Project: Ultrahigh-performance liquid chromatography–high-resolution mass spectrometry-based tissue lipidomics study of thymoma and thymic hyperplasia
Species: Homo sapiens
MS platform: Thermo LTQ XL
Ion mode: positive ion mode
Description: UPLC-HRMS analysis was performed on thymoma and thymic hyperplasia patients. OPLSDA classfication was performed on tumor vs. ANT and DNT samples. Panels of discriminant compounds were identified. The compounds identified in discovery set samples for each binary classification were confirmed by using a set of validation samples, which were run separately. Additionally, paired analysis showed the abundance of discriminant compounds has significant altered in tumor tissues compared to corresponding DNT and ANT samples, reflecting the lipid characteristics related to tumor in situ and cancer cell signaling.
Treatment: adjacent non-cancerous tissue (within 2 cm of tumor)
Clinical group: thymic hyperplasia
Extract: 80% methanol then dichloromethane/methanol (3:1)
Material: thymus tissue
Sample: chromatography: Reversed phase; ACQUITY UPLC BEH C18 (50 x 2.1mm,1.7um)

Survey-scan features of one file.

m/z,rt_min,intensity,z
229.200,9.03,2.5e3,-
198.124,9.03,2.5e3,-
846.559,9.03,1.6e3,-
102.135,9.03,1.4e3,-
338.322,9.04,2.3e3,-
618.375,9.04,2.0e3,-
380.316,9.04,1.9e3,-
357.356,9.04,1.6e3,-
225.197,9.04,1.6e3,-
241.555,9.04,1.6e3,-
139.087,9.04,1.5e3,-
780.633,9.06,4.2e3,-
344.228,9.06,2.8e3,-
664.455,9.06,2.1e3,-
192.138,9.06,2.1e3,-
171.070,9.06,1.8e3,-
504.380,9.06,1.7e3,-
160.181,9.06,1.6e3,-
127.123,9.06,1.4e3,-
146.081,9.08,1.9e3,-
487.039,9.08,1.5e3,-
116.082,9.10,7.0e3,-
330.264,9.10,2.4e3,-
151.062,9.10,2.3e3,-
429.346,9.10,2.0e3,-
209.154,9.12,3.7e3,-
315.504,9.12,1.6e3,-
159.113,9.12,1.5e3,-
200.090,9.14,5.1e3,-
384.374,9.14,2.3e3,-
295.004,9.14,1.8e3,-
171.092,9.14,1.6e3,-
213.019,9.14,1.5e3,-
282.222,9.14,1.5e3,-
144.081,9.15,2.1e3,-
160.133,9.15,2.0e3,-
124.087,9.15,1.7e3,-
144.982,9.15,1.7e3,-
570.421,9.15,1.5e3,-
1046.793,9.15,1.5e3,-
101.071,9.15,1.4e3,-
432.279,9.15,1.4e3,-
786.599,9.17,2.8e3,-
150.113,9.17,1.7e3,-
230.124,9.17,1.6e3,-
385.363,9.19,2.3e3,-
432.238,9.19,2.3e3,-
425.374,9.19,1.9e3,-
128.082,9.19,1.8e3,-
147.055,9.19,1.7e3,-
105.042,9.19,1.5e3,-
188.128,9.19,1.4e3,-
102.130,9.21,7.3e3,-
152.071,9.21,3.4e3,-
339.334,9.21,2.7e3,-
323.176,9.21,2.6e3,-
301.126,9.21,2.3e3,-
312.363,9.21,2.1e3,-
283.548,9.21,1.4e3,-
172.064,9.23,4.9e3,-
356.941,9.23,2.1e3,-
142.050,9.23,2.0e3,-
904.928,9.23,1.9e3,-
498.463,9.23,1.8e3,-
220.935,9.23,1.4e3,-
338.334,9.24,3.9e3,-
663.452,9.24,3.0e3,-
436.349,9.24,2.9e3,-
860.563,9.24,1.9e3,-
455.420,9.24,1.9e3,-
179.064,9.24,1.8e3,-
112.075,9.24,1.7e3,-
472.446,9.24,1.6e3,-
152.947,9.26,2.6e3,-
112.095,9.26,2.1e3,-
139.058,9.26,1.6e3,-
429.428,9.28,4.1e3,-
430.397,9.28,2.9e3,-
240.181,9.28,2.6e3,-
314.269,9.28,2.5e3,-
438.348,9.28,1.9e3,-
494.565,9.28,1.7e3,-
338.319,9.30,4.3e3,-
268.076,9.30,3.4e3,-
966.229,9.30,2.4e3,-
355.368,9.30,2.0e3,-
124.058,9.30,1.8e3,-
391.272,9.30,1.6e3,-
384.401,9.30,1.5e3,-
431.419,9.32,2.4e3,-
384.319,9.32,2.2e3,-
198.303,9.32,1.7e3,-
257.109,9.32,1.6e3,-
471.378,9.32,1.6e3,-
116.126,9.32,1.4e3,-
284.207,9.32,1.4e3,-
338.331,9.33,5.4e3,-
187.047,9.33,3.9e3,-
385.360,9.33,3.7e3,-
429.366,9.33,2.2e3,-
